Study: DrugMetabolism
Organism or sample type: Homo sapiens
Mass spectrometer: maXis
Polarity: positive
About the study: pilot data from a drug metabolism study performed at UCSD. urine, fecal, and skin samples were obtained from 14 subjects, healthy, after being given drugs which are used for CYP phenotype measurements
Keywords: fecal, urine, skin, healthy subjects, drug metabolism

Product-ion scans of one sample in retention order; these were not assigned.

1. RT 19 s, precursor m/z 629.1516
279.055:14 315.080:158 316.081:22 317.086:14 337.001:15 337.061:999 338.065:144 339.064:32 629.151:98

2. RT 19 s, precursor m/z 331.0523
139.015:60 164.918:60 185.047:69 190.044:60 199.074:60 201.050:60 207.045:61 225.057:140 227.037:64 234.029:66 243.069:107 261.072:82 269.042:115 287.058:228 289.036:90 296.971:60 305.066:322 331.054:999

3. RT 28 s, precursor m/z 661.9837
178.227:65 251.135:57 315.080:121 352.935:67 369.013:44 375.020:89 381.021:49 461.512:47 477.984:47 480.027:55 492.708:47 510.988:47 536.826:55 622.037:131 659.009:55 659.930:93 659.991:999 661.991:142

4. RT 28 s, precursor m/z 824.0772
164.924:105 203.059:105 226.050:105 267.058:173 273.043:92 322.103:75 522.037:109 544.931:112 579.077:71 587.099:75 618.002:224 644.009:999 645.011:92 646.015:75 648.950:88 700.016:82 710.175:85 727.030:82

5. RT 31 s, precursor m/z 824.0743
200.855:121 203.053:193 208.017:131 306.769:95 512.941:108 569.924:85 572.040:95 612.835:95 633.867:91 644.009:999 644.974:150 645.019:418 661.006:98 662.046:104 681.823:153 682.781:72 735.803:72 782.523:72

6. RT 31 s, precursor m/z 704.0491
80.936:58 158.964:65 203.053:85 304.973:55 366.894:62 373.019:67 455.986:44 502.937:88 524.825:104 524.968:42 582.006:42 616.705:44 644.011:999 645.011:256 665.051:74

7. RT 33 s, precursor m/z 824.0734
191.077:112 192.984:86 200.060:76 203.048:404 226.048:102 315.089:143 462.954:76 542.756:89 606.871:70 638.364:110 644.005:999 645.013:89 679.828:91 711.704:70 723.259:99 750.743:89 760.596:76 762.846:76

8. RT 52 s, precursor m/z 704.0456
84.081:107 499.897:26 516.924:28 525.925:26 560.739:27 568.723:34 579.916:33 596.811:26 602.016:42 602.873:33 644.008:999 645.013:90 645.218:25 646.016:56 648.303:28 648.724:25 680.870:26 700.994:33

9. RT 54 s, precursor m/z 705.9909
83.023:26 84.081:28 270.969:14 423.831:31 532.760:17 554.945:27 588.761:14 612.875:25 641.094:13 643.932:18 644.012:999 645.021:121 669.519:13

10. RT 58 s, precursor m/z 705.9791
86.096:27 214.992:15 390.895:23 433.881:17 512.879:15 521.992:14 602.027:104 614.853:17 622.014:23 633.095:16 643.869:16 644.012:999 644.987:17 645.023:44 646.010:34 649.030:16 672.088:29 705.977:119

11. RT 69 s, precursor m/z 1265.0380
432.838:56 643.896:104 644.010:999 644.994:179 646.031:70 647.762:34 772.719:32 806.573:64 866.245:46 867.785:42 883.634:50 883.766:54 1005.726:36 1142.633:50 1177.586:42

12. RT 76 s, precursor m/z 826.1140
176.031:72 188.070:66 202.039:61 205.095:470 206.098:54 291.939:56 398.779:63 542.960:56 558.021:61 593.778:66 622.030:999 623.026:95 632.782:52 638.723:86 641.739:72 644.000:59 645.005:72 692.812:79

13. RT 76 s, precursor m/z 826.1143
144.081:29 188.069:180 205.099:412 206.096:60 413.972:42 475.999:44 598.217:26 600.914:30 617.832:31 622.028:999 623.031:158 625.039:27 637.984:36 648.763:30 677.899:27 702.762:30 704.711:29 705.967:26

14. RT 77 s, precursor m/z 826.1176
130.062:24 145.046:25 188.069:145 189.079:33 203.053:46 205.099:88 206.094:34 211.129:22 223.105:23 269.934:24 311.007:27 540.013:24 550.814:21 580.105:23 622.028:999 623.029:196 644.006:31 686.912:21

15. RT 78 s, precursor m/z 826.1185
175.024:38 188.072:299 202.989:46 205.097:486 230.911:39 306.935:33 414.979:34 472.783:33 576.013:33 621.958:67 622.029:999 622.236:40 623.030:199 624.045:45 642.988:59 644.031:61 684.989:33 746.514:38

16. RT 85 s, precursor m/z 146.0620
117.057:66 118.064:134 119.065:74 146.058:999

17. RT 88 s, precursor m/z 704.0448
84.084:42 267.946:30 311.004:25 346.998:25 379.956:23 413.017:36 463.004:27 596.871:27 603.036:40 605.878:23 606.817:30 610.889:24 622.958:25 626.904:35 639.981:23 640.046:28 644.012:999 645.009:150

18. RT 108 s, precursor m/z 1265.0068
378.282:81 644.008:999 644.296:76 644.917:87 645.024:307 791.110:73 841.271:89 882.249:63 899.796:58 1009.524:58 1044.861:58 1073.537:110 1124.710:50 1149.322:66 1152.159:73 1174.739:50

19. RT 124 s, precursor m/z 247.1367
124.089:38 143.077:63 146.061:381 176.011:44 187.795:48 187.973:45 188.046:91 188.071:999 189.075:110 204.032:30 212.016:97 247.139:195

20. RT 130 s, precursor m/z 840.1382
132.986:50 135.003:64 220.021:42 225.112:118 401.006:50 509.900:40 522.940:48 558.964:62 592.799:56 593.772:82 606.965:48 644.010:999 644.096:48 645.006:168 702.738:58 773.821:60 776.770:54 779.854:78

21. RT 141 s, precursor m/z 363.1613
138.087:904 221.014:595 226.917:999 232.980:761 242.877:833 243.043:476 282.108:500 284.999:833 291.012:856 305.152:785 338.970:428 361.233:951

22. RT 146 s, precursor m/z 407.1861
107.048:87 175.116:145 205.018:157 220.022:63 286.929:72 307.877:66 341.229:60 349.058:85 405.243:60 407.188:999

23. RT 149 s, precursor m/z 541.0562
86.094:104 116.027:104 156.012:440 270.986:89 271.033:999 272.032:263 273.023:293 296.008:116 394.882:70 438.998:98 457.009:64 485.317:113 490.585:98 496.872:98 498.773:107 503.072:76 503.252:92 521.001:67

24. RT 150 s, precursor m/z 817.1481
194.937:73 196.131:999 197.101:71 197.132:128 343.326:94 414.930:57 525.209:84 550.936:55 563.006:103 641.255:63 644.007:283 644.984:67 672.744:52 697.917:55 710.808:65 711.182:57 715.891:92 734.663:76

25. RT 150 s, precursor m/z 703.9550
127.037:68 144.062:70 186.072:97 192.029:85 201.124:73 204.085:152 214.070:85 274.085:126 292.102:227 300.188:70 342.215:87 485.324:68 491.280:99 524.298:68 560.891:68 573.782:77 607.663:78 644.012:999

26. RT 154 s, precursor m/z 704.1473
80.949:57 105.003:65 126.054:70 138.055:61 167.035:131 168.064:111 186.077:226 201.123:106 214.071:93 274.092:92 275.093:62 428.254:93 488.283:62 509.267:74 608.332:65 643.914:77 644.011:999 645.019:206

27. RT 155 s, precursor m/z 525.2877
129.108:50 218.168:54 224.871:102 253.189:58 272.077:62 314.659:58 319.041:60 323.066:46 355.162:46 388.890:73 423.842:52 470.959:85 484.903:65 487.165:46 501.004:60 505.069:50 520.318:75 525.293:999

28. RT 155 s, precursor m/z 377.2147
148.107:132 207.029:47 219.932:116 254.936:88 298.936:77 327.889:94 333.090:102 355.037:88 362.141:146 369.062:66 375.194:110 377.211:999

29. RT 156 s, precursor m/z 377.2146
130.976:121 131.003:101 175.032:87 192.062:96 203.061:73 259.024:90 276.930:48 292.956:98 294.168:65 352.924:82 353.167:129 375.140:56 375.215:110 377.213:999

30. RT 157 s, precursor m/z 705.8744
120.068:77 185.126:68 254.142:72 298.930:75 334.927:89 473.961:79 499.443:98 516.813:68 524.147:77 531.731:75 539.873:72 568.333:87 574.768:72 602.090:72 613.981:107 644.010:999 645.016:300 646.015:85

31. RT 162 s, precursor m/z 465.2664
115.958:121 154.969:118 211.135:59 270.976:109 312.906:82 323.047:88 327.011:121 347.085:94 369.910:56 383.426:82 436.970:50 443.022:82 465.261:999

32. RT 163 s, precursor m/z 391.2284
127.037:80 137.007:71 152.889:47 200.917:63 208.884:97 248.946:52 254.834:78 261.952:78 272.855:50 285.944:50 294.998:34 306.953:75 348.673:60 367.081:75 375.729:80 388.177:39 389.200:37 391.231:999

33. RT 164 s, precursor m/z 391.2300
279.004:49 318.962:63 329.065:59 343.116:55 345.316:39 345.674:85 346.885:61 359.043:33 372.139:43 382.968:49 389.212:55 389.238:49 391.229:999

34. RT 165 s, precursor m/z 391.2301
99.980:71 211.059:116 229.058:92 261.086:110 287.054:139 297.929:59 300.210:65 302.047:101 312.999:77 318.945:116 338.880:92 339.003:71 353.133:65 360.019:80 369.034:83 389.097:53 389.305:116 391.229:999

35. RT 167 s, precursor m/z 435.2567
89.060:33 202.953:54 209.090:54 220.932:36 296.171:38 299.123:45 335.899:39 346.184:36 347.198:32 348.958:36 373.915:45 375.110:45 409.036:34 413.481:36 417.423:47 426.497:33 433.238:103 435.255:999

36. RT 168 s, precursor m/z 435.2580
96.923:52 124.014:46 153.053:60 243.017:37 270.076:43 274.917:49 283.089:43 302.112:57 305.158:52 332.866:51 354.999:60 366.001:63 368.417:38 390.702:78 392.788:46 409.464:45 432.650:49 435.256:999

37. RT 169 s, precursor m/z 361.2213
123.118:74 260.739:145 262.032:81 279.014:53 291.119:89 299.168:71 299.956:74 340.004:53 359.029:104 361.217:999

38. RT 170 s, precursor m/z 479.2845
146.031:61 178.867:52 205.017:54 220.033:54 221.031:66 259.024:64 262.924:50 323.019:57 360.139:63 366.918:56 380.900:47 388.871:57 404.005:66 413.733:73 420.957:61 457.027:66 477.275:59 479.283:999

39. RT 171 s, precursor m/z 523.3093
144.078:71 206.145:46 255.215:48 262.982:59 293.064:37 326.926:41 336.950:46 396.994:29 399.048:41 463.959:75 476.876:39 504.040:39 512.678:31 521.178:42 521.296:39 523.312:999

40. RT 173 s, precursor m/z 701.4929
132.987:49 220.074:68 284.090:49 333.972:55 362.077:46 439.051:48 487.396:43 546.897:81 562.960:48 566.288:77 614.067:48 618.411:42 638.319:55 644.011:999 645.024:56 645.113:51 692.860:42 701.489:346

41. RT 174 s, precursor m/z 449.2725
198.976:37 224.877:41 228.928:70 244.933:82 301.105:39 380.932:54 405.115:78 408.909:56 422.978:49 449.273:999

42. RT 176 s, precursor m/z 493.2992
133.087:72 190.085:40 288.915:31 293.034:29 312.105:29 315.156:42 318.168:54 320.131:72 356.895:38 359.077:38 365.994:47 379.025:53 407.026:46 426.972:32 435.062:51 469.042:38 489.797:36 493.301:999

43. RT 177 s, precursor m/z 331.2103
159.116:116 174.096:46 176.947:116 180.889:119 192.066:64 205.036:64 247.051:70 253.113:139 261.028:55 282.304:52 283.070:107 283.114:101 296.205:125 301.119:298 315.136:78 325.766:75 329.182:119 331.209:999

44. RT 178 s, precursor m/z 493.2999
123.039:32 229.008:22 243.072:19 304.961:23 345.144:24 358.872:29 370.888:25 380.027:43 389.041:28 397.001:34 422.893:28 446.959:26 451.048:25 462.876:21 467.205:28 473.148:28 491.277:112 493.299:999

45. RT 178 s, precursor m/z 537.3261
90.979:84 136.919:105 169.105:92 216.098:61 228.997:89 329.178:69 362.875:89 384.031:84 407.102:51 416.898:97 432.838:89 439.141:82 476.815:105 477.188:41 499.988:51 535.239:61 537.326:999

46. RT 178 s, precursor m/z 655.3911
203.030:105 212.100:56 231.079:62 278.088:68 356.965:87 377.891:143 404.883:146 412.901:84 436.943:62 447.289:118 489.009:62 534.931:81 539.031:74 569.935:99 610.943:68 652.302:96 653.369:258 655.381:999

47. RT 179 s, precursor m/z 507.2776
136.926:76 199.140:130 210.052:95 210.163:92 225.921:95 229.042:92 320.105:86 326.777:73 329.103:124 331.216:102 412.876:76 429.157:76 441.139:118 449.180:115 449.276:181 475.485:127 483.119:89 507.275:999

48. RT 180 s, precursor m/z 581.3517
199.021:78 254.990:52 279.051:76 331.166:96 334.345:64 338.107:52 340.129:50 347.064:58 351.023:68 403.048:56 403.687:92 456.942:62 459.115:66 535.254:60 546.907:52 578.940:68 579.318:80 581.351:999

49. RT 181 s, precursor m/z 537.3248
134.020:93 176.923:93 246.971:98 275.059:90 308.917:64 347.225:64 356.103:209 408.864:77 433.056:80 459.129:72 471.085:180 505.684:98 534.214:80 534.260:82 535.199:87 535.251:77 535.309:175 537.323:999

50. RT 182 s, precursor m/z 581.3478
317.097:68 350.861:68 352.822:51 370.903:75 384.881:45 422.989:62 443.020:47 448.868:83 457.794:51 491.172:43 499.761:45 518.961:58 541.985:45 543.276:43 558.016:58 579.289:68 579.333:98 581.347:999

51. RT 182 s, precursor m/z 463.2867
161.058:76 163.118:78 203.072:115 267.968:69 288.158:999 289.159:215 297.869:99 353.250:72 361.171:62 376.905:74 380.429:95 394.919:88 403.056:81 418.821:60 441.852:78 463.283:851

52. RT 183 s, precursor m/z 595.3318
86.089:138 162.045:107 192.108:103 264.937:134 274.944:96 296.051:100 316.963:93 323.030:107 343.162:100 344.173:234 346.180:155 392.927:100 408.903:131 438.860:107 468.246:114 500.189:179 593.333:424 595.328:999

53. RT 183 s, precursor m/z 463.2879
124.108:57 157.099:38 158.962:42 171.181:38 204.074:45 234.010:83 288.158:43 299.085:71 318.059:62 338.212:61 380.110:38 380.191:68 420.868:36 446.183:68 461.223:38 461.270:64 463.287:999

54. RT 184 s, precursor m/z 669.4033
247.039:61 306.794:43 422.882:43 463.214:46 479.188:84 511.082:48 533.781:44 539.313:43 542.040:52 553.300:44 592.969:43 594.135:80 600.747:46 622.016:112 651.913:67 665.931:52 666.475:59 669.401:999

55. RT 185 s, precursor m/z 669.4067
89.060:63 178.114:48 256.124:42 366.796:50 459.904:57 463.799:42 484.206:54 506.906:48 511.988:45 528.884:50 541.138:56 543.931:42 602.021:46 602.914:82 607.877:53 622.018:98 626.871:46 669.404:999

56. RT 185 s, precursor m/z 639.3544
299.149:676 402.033:549 407.034:380 415.905:520 430.239:450 481.007:450 487.974:408 499.672:338 506.020:478 511.057:422 547.755:338 561.787:436 581.352:577 601.941:366 602.017:689 618.213:478 618.983:352 639.356:999

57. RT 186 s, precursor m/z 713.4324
135.000:58 212.111:60 353.174:130 354.205:106 440.781:91 512.872:82 550.853:94 566.755:101 574.735:67 574.830:82 584.314:116 622.028:75 644.015:60 646.028:89 652.850:77 671.498:120 710.276:70 713.428:999

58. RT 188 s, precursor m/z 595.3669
80.949:23 153.091:27 159.113:28 187.099:23 258.925:23 335.978:22 343.159:23 349.021:21 361.127:27 460.964:25 497.751:25 497.971:28 498.073:26 514.792:25 525.996:32 553.103:22 581.065:28 595.366:999

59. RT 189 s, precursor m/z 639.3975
284.932:69 293.220:75 330.781:72 354.957:75 366.903:100 391.971:69 439.118:100 454.944:66 455.077:69 505.830:83 514.724:75 537.177:58 578.209:83 582.861:80 602.002:72 619.082:86 637.074:91 639.394:999

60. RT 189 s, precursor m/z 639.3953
210.915:40 365.014:31 405.153:37 414.873:30 457.856:30 476.849:35 484.998:27 516.071:29 528.731:34 536.909:28 557.094:28 559.022:37 603.021:28 619.358:34 636.373:44 636.448:32 637.152:32 639.394:999

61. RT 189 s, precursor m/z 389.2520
89.059:91 133.100:97 157.106:142 199.946:97 258.879:62 273.960:65 277.063:51 327.113:153 345.179:88 351.113:60 373.161:60 389.253:999

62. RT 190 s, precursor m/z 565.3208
134.989:81 203.060:126 222.011:90 226.952:102 300.202:81 309.107:90 341.036:96 346.970:78 389.067:78 402.981:96 403.045:93 408.967:120 434.952:87 466.941:90 474.881:108 512.990:72 548.899:87 565.321:999

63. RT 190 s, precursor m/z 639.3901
163.115:25 184.076:24 299.195:29 304.191:27 356.896:24 372.241:37 412.291:31 430.295:64 431.298:25 444.287:24 448.313:87 461.316:40 466.313:34 538.058:25 549.763:32 602.029:25 637.359:31 639.391:999

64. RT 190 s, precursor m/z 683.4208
218.083:40 267.783:43 268.923:47 331.933:33 369.016:35 429.163:130 430.158:36 459.154:40 522.262:49 523.268:45 586.207:29 600.915:49 623.041:31 645.930:33 649.012:31 649.258:66 680.486:31 683.417:999

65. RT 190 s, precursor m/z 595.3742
227.178:599 294.159:774 316.868:974 324.005:599 348.989:574 399.975:949 424.910:874 433.773:674 444.827:624 467.082:749 475.141:699 476.816:749 485.956:999 492.904:599 543.767:574 561.319:574 575.247:699 593.346:624

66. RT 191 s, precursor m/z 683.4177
112.075:38 208.101:39 238.121:35 298.764:33 299.142:25 329.178:32 364.211:36 435.073:28 468.272:28 483.577:32 506.317:28 522.295:33 530.247:26 553.884:26 644.029:32 665.673:37 679.065:28 683.420:999

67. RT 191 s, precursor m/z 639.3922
149.097:65 251.180:53 337.257:46 351.119:48 355.262:75 396.912:51 404.882:48 412.282:92 430.302:77 430.377:58 448.297:89 449.302:101 488.810:53 491.739:56 535.070:55 543.269:48 637.380:99 639.393:999

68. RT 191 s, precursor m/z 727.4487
132.988:110 185.101:110 199.108:147 223.107:98 272.125:113 367.183:124 462.749:107 487.249:118 534.752:147 547.989:144 550.278:118 561.292:121 569.215:98 605.321:113 637.196:104 686.332:101 707.553:115 727.449:999

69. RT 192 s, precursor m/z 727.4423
127.084:77 129.104:72 148.058:72 183.111:65 244.901:59 481.122:65 523.863:77 525.295:87 546.776:72 562.296:63 565.916:72 667.328:120 667.985:61 671.198:96 675.658:76 677.144:59 714.019:85 727.447:999

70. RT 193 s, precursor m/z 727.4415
102.055:189 119.058:44 172.068:61 231.127:57 252.101:45 513.297:48 561.619:53 580.310:79 594.813:46 601.534:46 605.072:56 670.923:63 700.714:45 710.027:68 712.555:66 724.148:53 725.484:49 727.445:999

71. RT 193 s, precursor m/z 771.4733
110.074:196 159.091:572 167.063:135 173.097:129 191.120:210 233.135:132 290.914:135 310.196:163 483.784:135 520.207:142 552.339:186 581.193:146 604.823:146 633.064:139 767.192:203 767.922:234 769.405:142 771.476:999

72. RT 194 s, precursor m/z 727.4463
127.089:131 133.086:88 159.098:105 171.114:99 237.132:85 320.945:88 330.107:117 495.182:82 572.957:105 583.880:108 586.844:93 592.795:96 609.661:93 648.390:85 656.085:105 707.368:149 725.448:108 727.438:999

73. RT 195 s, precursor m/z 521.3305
139.997:72 204.104:58 291.915:74 309.276:67 321.975:65 338.136:56 356.058:58 362.158:52 366.922:54 382.942:47 414.907:107 428.525:78 454.830:76 477.147:87 492.784:65 495.829:74 519.245:49 521.330:999

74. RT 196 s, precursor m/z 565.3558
196.138:90 206.963:71 227.194:106 259.153:87 300.966:62 328.915:83 355.216:78 355.269:124 356.244:69 444.983:67 447.014:90 449.999:76 472.474:92 520.063:69 526.039:85 530.749:67 563.328:69 565.360:999
